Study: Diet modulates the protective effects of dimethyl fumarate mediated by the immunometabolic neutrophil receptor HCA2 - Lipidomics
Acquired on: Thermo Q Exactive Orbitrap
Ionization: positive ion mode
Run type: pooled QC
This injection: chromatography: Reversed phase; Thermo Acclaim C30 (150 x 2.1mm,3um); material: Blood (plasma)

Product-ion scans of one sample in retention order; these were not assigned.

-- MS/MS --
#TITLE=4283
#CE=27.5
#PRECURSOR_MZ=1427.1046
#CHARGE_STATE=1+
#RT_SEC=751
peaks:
1281.9618	106
1162.7777	99
834.5999	138
775.5264	248
651.5353	999
520.9858	92
502.4648	88
444.7851	88
365.8950	86
168.7990	97
146.9828	300
136.0300	85
114.1336	93

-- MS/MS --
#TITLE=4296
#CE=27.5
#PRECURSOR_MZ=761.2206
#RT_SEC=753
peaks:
418.0370	58
417.0359	58
416.0381	51
362.0274	95
361.0266	149
360.0298	143
359.0292	131
357.0674	51
356.0722	47
346.9747	42
345.9778	52
302.0597	101
301.0602	225
300.0630	296
299.0626	326
241.0932	70
240.0966	86
239.0956	120
226.0438	45
225.0434	92
185.0773	83
184.0739	999
169.0524	62
168.0565	57
167.0558	223
149.0449	73
91.0576	216
73.0469	71

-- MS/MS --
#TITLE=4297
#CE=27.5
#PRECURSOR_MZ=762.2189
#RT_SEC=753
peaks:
361.0274	44
301.0603	59
299.0627	45
184.0740	999
167.0561	46
91.0577	41
86.0967	35

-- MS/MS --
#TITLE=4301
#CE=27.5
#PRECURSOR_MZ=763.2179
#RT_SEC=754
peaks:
185.0775	65
184.0739	999
86.0966	35

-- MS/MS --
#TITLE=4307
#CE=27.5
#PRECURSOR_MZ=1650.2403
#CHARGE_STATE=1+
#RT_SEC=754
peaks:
651.5393	186
266.6795	120
238.3576	113
184.5308	96
184.0741	999
146.9817	114
132.6400	68

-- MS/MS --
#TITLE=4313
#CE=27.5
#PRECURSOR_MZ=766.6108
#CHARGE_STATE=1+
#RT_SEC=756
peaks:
184.0739	999
86.0967	36

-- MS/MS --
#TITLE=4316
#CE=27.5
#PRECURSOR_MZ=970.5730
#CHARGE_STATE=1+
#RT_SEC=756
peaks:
834.5964	257
775.5231	378
764.1746	105
748.1413	106
651.5342	999
629.5553	102
484.3933	101
146.9822	536
131.9945	82
91.9540	278
86.0968	157
74.8738	90

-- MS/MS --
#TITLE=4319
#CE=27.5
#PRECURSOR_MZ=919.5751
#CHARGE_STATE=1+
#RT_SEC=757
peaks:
873.0778	169
834.6018	292
775.5240	343
651.5346	999
376.7829	169
354.3735	184
146.9823	647
106.1185	188
91.9529	300
91.9482	158
86.0965	179

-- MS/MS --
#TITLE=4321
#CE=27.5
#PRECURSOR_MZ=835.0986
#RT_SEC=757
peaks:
775.5254	103
652.5403	154
651.5350	897
629.5510	119
491.2538	68
395.3176	32
341.3058	74
261.9240	30
184.0746	97
168.1548	31
146.9822	999
115.0299	30
96.9471	33
93.0704	31
91.9505	35
86.0967	372
81.0702	46

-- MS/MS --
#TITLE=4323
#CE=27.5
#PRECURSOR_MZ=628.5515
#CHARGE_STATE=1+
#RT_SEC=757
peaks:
369.8516	415
342.4139	346
213.0916	313
91.9506	999

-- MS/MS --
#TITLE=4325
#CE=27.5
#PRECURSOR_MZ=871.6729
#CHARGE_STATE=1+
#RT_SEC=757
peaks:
812.5656	178
688.5811	327
630.9017	160
529.0654	140
309.2774	188
196.1152	132
191.9334	174
184.0741	999
146.9830	566
91.9507	569
86.0970	302

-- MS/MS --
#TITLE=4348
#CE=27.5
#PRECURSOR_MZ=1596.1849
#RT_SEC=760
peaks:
799.5749	321
775.5338	397
651.5363	999
624.5725	337
601.5164	707
525.9651	274
398.1706	279
353.0998	237
322.0982	234
266.7339	191
251.3008	207
227.2563	243
198.4046	209
184.4257	177
153.5040	181
146.9817	906
142.1227	173
120.3466	155

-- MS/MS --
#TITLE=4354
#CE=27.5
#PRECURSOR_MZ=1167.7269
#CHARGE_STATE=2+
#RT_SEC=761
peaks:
1501.8379	543
1172.7886	895
1171.7938	999
835.5927	502
834.6014	802
651.5403	850
451.5447	365
225.5968	324
199.6793	315
175.0670	321
168.0579	305

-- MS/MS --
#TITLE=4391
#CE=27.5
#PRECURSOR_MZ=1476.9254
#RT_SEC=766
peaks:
1117.0946	220
587.5921	215
265.2728	447
264.2700	651
205.0897	299
204.0873	999
187.0798	217
186.0766	547
126.0556	259
115.0386	192

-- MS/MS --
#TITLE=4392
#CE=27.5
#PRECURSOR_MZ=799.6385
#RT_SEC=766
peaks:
185.0771	136
184.0740	999
91.9489	70
86.0969	34

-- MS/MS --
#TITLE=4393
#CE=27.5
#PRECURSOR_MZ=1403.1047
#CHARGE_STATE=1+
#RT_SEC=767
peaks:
810.5989	414
784.5861	31
751.5259	510
725.5076	44
627.5339	978
627.4291	36
605.5515	312
601.5173	75
467.2557	45
146.9822	999

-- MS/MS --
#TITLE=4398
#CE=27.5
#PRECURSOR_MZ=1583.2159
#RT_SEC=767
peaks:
1299.7762	186
908.9927	222
811.6160	306
810.6002	352
794.3032	169
752.5363	223
751.5309	276
736.5320	242
735.5325	384
628.5357	309
627.5366	603
606.5508	186
605.5543	260
227.4143	122
218.8573	133
190.7203	125
184.0742	999
146.9816	610
143.7957	103
115.8830	83

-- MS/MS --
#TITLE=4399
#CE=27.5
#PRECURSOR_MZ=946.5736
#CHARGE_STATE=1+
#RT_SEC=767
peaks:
810.5972	330
751.5244	493
627.5331	643
605.5513	182
302.8301	162
284.1947	183
146.9819	999
91.9531	540
86.0969	347

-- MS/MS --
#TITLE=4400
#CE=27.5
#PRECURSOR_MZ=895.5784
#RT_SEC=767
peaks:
810.6006	167
751.5347	260
641.9866	120
627.5336	399
605.5549	145
181.1971	111
146.9821	477
98.9069	117
91.9520	999
86.0967	219
62.0304	98

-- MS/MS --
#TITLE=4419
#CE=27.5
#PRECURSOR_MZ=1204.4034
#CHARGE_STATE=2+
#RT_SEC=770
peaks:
811.6041	362
810.6008	929
752.5303	222
751.5273	768
628.5374	273
627.5341	999
606.5557	98
605.5521	316
467.2538	46
198.0896	40

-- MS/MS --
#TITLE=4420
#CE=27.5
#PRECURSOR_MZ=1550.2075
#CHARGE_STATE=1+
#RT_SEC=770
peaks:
184.0739	999

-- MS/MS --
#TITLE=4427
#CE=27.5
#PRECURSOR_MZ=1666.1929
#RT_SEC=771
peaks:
810.6024	999
751.5248	763
627.5339	966
605.5472	319
407.9262	73
382.3223	64
367.7346	78
351.3965	74
284.9931	66
222.9494	58
198.0905	62
184.0732	70
178.1659	52
146.9823	594

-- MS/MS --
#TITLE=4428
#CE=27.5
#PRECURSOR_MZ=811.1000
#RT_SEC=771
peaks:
751.5250	73
628.5367	44
627.5337	370
606.5547	32
605.5516	187
184.0739	474
146.9822	999
86.0966	327

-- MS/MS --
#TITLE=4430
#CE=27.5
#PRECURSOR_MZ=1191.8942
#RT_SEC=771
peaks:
1013.8500	87
911.0246	83
811.6067	82
810.6071	135
784.5729	101
752.5270	149
751.5223	239
628.5370	137
627.5342	414
605.5474	128
601.5192	143
580.9015	92
361.0900	75
146.9821	999
138.0846	72
91.9558	122
91.9496	474
86.0966	321

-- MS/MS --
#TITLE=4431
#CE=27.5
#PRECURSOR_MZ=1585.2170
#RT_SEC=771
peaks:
986.2352	67
810.6015	252
761.7800	67
757.9093	57
751.5269	253
628.5368	76
627.5341	429
605.5530	179
601.5212	72
536.5778	61
330.5137	50
300.7496	48
222.6071	50
185.0777	101
184.0738	999
171.6477	37
169.8908	34
153.2634	34
146.9822	390
124.9997	49

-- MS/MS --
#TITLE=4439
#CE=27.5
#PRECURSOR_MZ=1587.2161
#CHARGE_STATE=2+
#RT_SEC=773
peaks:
1938.3433	44
1668.1285	37
1599.1880	36
1577.2336	74
1576.2474	49
1193.9031	96
1193.3920	34
812.6100	87
811.6024	449
810.5985	999
802.6384	55
789.6220	169
788.6205	431
753.5340	69
752.5322	293
751.5266	609
628.5361	286
627.5339	667
606.5565	76
605.5507	206
506.3620	119
505.3510	46
504.3470	219
467.2554	30

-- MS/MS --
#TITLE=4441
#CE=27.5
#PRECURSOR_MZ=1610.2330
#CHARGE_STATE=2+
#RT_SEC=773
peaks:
2972.4419	44
2238.1108	47
2076.1714	46
1731.9940	37
1621.2662	50
1599.2505	55
1598.1941	63
834.6547	109
833.6558	349
816.0519	35
811.6024	236
810.6011	999
775.5812	130
774.5819	545
752.5291	154
751.5265	716
651.5938	164
650.5878	617
628.5370	167
627.5343	750
605.5529	188
570.3983	39
411.9680	37

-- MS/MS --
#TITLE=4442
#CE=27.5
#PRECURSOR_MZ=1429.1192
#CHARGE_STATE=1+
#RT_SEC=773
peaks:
1391.2937	46
1212.9189	39
945.7296	44
811.6060	171
810.6038	166
752.5344	191
751.5252	256
699.3148	36
628.5376	376
627.5341	546
608.6567	40
606.5590	166
605.5481	200
522.2684	39
447.1859	46
374.4270	37
278.7291	42
192.9128	40
146.9822	999
114.0322	34
109.0777	35

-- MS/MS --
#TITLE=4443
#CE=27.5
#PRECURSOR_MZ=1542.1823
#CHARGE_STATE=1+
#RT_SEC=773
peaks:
788.6104	35
184.0738	999
125.0001	41

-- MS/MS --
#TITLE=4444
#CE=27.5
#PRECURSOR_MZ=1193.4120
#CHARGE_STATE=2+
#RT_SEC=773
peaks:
1823.2563	33
1624.5386	36
887.6739	35
811.6068	105
810.5995	280
789.6263	43
788.6096	115
752.5362	46
751.5291	220
666.6459	35
660.6344	32
648.6346	76
628.5414	84
627.5336	277
605.5550	80
504.3512	33
204.0869	61
186.0763	31
184.0740	999

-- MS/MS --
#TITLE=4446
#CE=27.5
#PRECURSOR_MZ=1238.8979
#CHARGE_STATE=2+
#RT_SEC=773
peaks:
1970.8707	44
1799.7822	39
1683.4196	40
1598.2135	50
975.6826	31
947.0082	35
811.6039	379
810.6014	999
761.7597	34
752.5289	188
751.5267	683
667.2743	33
628.5354	233
627.5350	818
606.5555	62
605.5502	224
594.9314	38
467.2510	31

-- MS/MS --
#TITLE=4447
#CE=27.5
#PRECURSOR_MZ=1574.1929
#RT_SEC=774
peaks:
810.5969	44
751.5245	35
628.5381	41
627.5310	55
184.0739	999
146.9818	80

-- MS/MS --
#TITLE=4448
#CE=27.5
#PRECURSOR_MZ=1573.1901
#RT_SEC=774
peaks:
811.6015	119
785.5904	92
784.5851	94
751.5238	134
726.5148	124
725.5159	82
628.5400	167
627.5394	221
605.5541	86
602.5243	137
601.5189	112
350.4004	57
260.0590	49
217.2530	42
198.0883	54
184.0740	999
164.6984	36
159.4477	41
153.7680	35
146.9821	343
135.5357	36
115.2756	35

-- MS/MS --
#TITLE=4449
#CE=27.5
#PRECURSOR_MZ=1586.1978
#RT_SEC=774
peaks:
811.6117	103
810.6073	226
752.5331	160
751.5309	271
634.7433	72
628.5420	190
627.5368	403
605.5540	138
602.5246	87
601.5244	73
491.2726	73
377.6837	56
311.6986	51
292.2943	54
255.3463	55
227.6406	51
198.0899	82
184.0739	999
147.9971	41
147.1088	35
146.9820	513
144.5611	40
133.3924	35
130.7244	33
128.4163	37
123.3405	42
120.8716	33
119.6568	32

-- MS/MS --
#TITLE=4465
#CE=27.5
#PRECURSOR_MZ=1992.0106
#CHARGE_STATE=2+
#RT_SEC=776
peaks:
1599.2089	63
1598.2106	78
812.6083	37
811.6038	324
810.6005	999
802.6351	44
752.5303	163
751.5266	552
628.5370	145
627.5337	588
606.5573	47
605.5529	170

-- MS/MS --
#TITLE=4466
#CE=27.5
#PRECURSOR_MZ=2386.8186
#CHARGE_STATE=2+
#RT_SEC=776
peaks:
1599.2333	64
1598.2147	96
811.6031	238
810.6006	999
802.6371	31
752.5304	105
751.5273	471
628.5357	81
627.5344	439
605.5525	103

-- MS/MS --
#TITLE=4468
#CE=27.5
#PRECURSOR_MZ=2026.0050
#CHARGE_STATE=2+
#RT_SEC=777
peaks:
1600.2161	38
1599.2325	60
1598.2130	102
812.6100	40
811.6047	335
810.6011	999
752.5298	141
751.5264	499
628.5367	139
627.5344	518
606.5576	46
605.5506	149

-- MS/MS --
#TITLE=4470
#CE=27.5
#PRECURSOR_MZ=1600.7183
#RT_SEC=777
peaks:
812.6067	84
811.6036	134
810.6010	86
753.5344	71
752.5306	128
751.5270	85
629.5404	89
628.5375	215
627.5342	180
606.5563	80
605.5521	64
198.0897	41
185.0775	50
184.0739	999
146.9822	277
125.0001	31

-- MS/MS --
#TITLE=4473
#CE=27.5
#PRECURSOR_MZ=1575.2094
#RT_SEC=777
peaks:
788.6221	35
184.0739	999

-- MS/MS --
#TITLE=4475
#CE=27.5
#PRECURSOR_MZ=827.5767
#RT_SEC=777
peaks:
185.0774	113
184.0740	999
162.9561	76
86.0967	70

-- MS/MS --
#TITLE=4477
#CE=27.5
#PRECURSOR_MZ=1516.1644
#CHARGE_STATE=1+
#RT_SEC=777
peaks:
1426.0988	66
896.4956	66
379.9719	59
366.2827	62
285.1532	59
190.1228	54
184.0739	999
146.9826	80

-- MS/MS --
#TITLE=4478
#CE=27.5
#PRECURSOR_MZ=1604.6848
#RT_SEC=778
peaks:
810.6018	33
751.5278	41
687.1762	32
506.3648	37
505.3489	35
504.3491	45
185.0775	114
184.0739	999
146.9821	71
125.0006	32

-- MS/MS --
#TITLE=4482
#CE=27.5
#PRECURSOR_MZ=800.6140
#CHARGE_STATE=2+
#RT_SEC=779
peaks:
184.0739	999

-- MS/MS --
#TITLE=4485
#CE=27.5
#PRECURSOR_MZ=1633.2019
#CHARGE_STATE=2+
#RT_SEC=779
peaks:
2547.6677	33
2317.2783	33
1599.1979	50
812.6065	57
811.6042	429
810.6016	999
774.5770	47
753.5361	38
752.5305	231
751.5282	587
650.5914	35
628.5367	226
627.5341	665
606.5577	73
605.5505	190
526.3345	30

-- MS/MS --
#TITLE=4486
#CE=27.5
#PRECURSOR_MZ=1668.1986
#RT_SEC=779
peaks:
1353.1935	97
1239.7614	84
812.6082	229
811.6044	770
810.6000	627
752.5325	591
751.5269	657
685.3309	87
650.5907	128
629.5424	200
628.5388	901
627.5350	852
606.5563	294
605.5537	287
454.5742	65
372.6487	70
305.2684	63
298.0877	64
261.5911	58
260.8847	58
198.0896	108
190.3081	67
176.9371	53
156.0602	50
150.1093	55
147.9854	47
146.9822	999
144.1730	42

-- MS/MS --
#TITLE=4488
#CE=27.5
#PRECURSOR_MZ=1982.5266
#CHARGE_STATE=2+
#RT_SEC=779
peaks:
3775.5098	90
2643.0977	70
1810.1469	87
1598.1875	149
1577.2421	99
1576.2327	97
1148.5023	82
1084.2695	71
812.6033	81
811.5988	475
810.5993	999
789.6241	154
788.6213	428
752.5319	170
751.5288	454
628.5389	182
627.5358	436
606.5626	65
605.5530	115
570.4051	51
469.7910	55
361.5315	53
304.2093	55
299.0026	55
298.5683	57

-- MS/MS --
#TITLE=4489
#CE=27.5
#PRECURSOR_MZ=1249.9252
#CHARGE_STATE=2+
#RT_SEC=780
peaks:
2210.3970	77
2098.0251	76
1989.9028	74
1444.5437	67
1129.1301	63
834.6606	150
833.6559	445
811.6046	253
810.6017	999
775.5841	187
774.5813	617
752.5435	144
751.5284	656
700.4672	74
651.5906	244
650.5873	888
628.5377	165
627.5333	765
606.5605	102
605.5530	220
509.2633	71
503.5631	66
432.3325	55
338.6577	45
328.8459	58
247.3945	44
226.4082	43

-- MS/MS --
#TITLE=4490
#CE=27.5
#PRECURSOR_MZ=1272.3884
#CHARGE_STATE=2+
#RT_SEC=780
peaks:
2391.9783	59
1738.3604	65
1532.2220	61
1380.0548	63
1251.6016	57
811.6075	341
810.6007	999
752.5336	163
751.5273	516
663.2698	57
628.5410	142
627.5338	599
605.5516	222
446.4006	47
291.4635	39
251.4905	40

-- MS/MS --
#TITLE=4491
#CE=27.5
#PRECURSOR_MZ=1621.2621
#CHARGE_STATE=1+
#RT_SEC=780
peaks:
1600.0823	30
1541.3000	37
854.4324	32
834.6553	167
833.6583	201
811.6048	138
810.5980	201
775.5828	445
774.5786	553
752.5317	158
751.5240	225
651.5938	631
650.5865	999
628.5353	183
627.5336	353
606.5565	61
605.5510	120
507.1862	43
467.2558	31
198.0895	76
184.0737	193
146.9822	432

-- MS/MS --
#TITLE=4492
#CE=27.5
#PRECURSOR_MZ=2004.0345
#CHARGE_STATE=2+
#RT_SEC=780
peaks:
1599.1886	43
1598.2333	75
833.6505	223
811.5984	203
810.6008	999
775.5972	53
774.5798	289
752.5373	89
751.5259	499
651.5948	52
650.5886	250
632.8151	36
628.5382	59
627.5341	443
605.5523	154

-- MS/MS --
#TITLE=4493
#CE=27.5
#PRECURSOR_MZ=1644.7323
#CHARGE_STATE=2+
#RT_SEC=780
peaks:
2108.8359	69
953.2047	65
834.6630	247
833.6509	397
812.6022	59
811.6025	614
810.5992	999
775.5833	267
774.5806	647
774.2431	53
752.5291	259
751.5264	629
651.5909	163
650.5872	654
628.5352	227
627.5356	584
605.5527	185
507.2574	98
235.5885	40
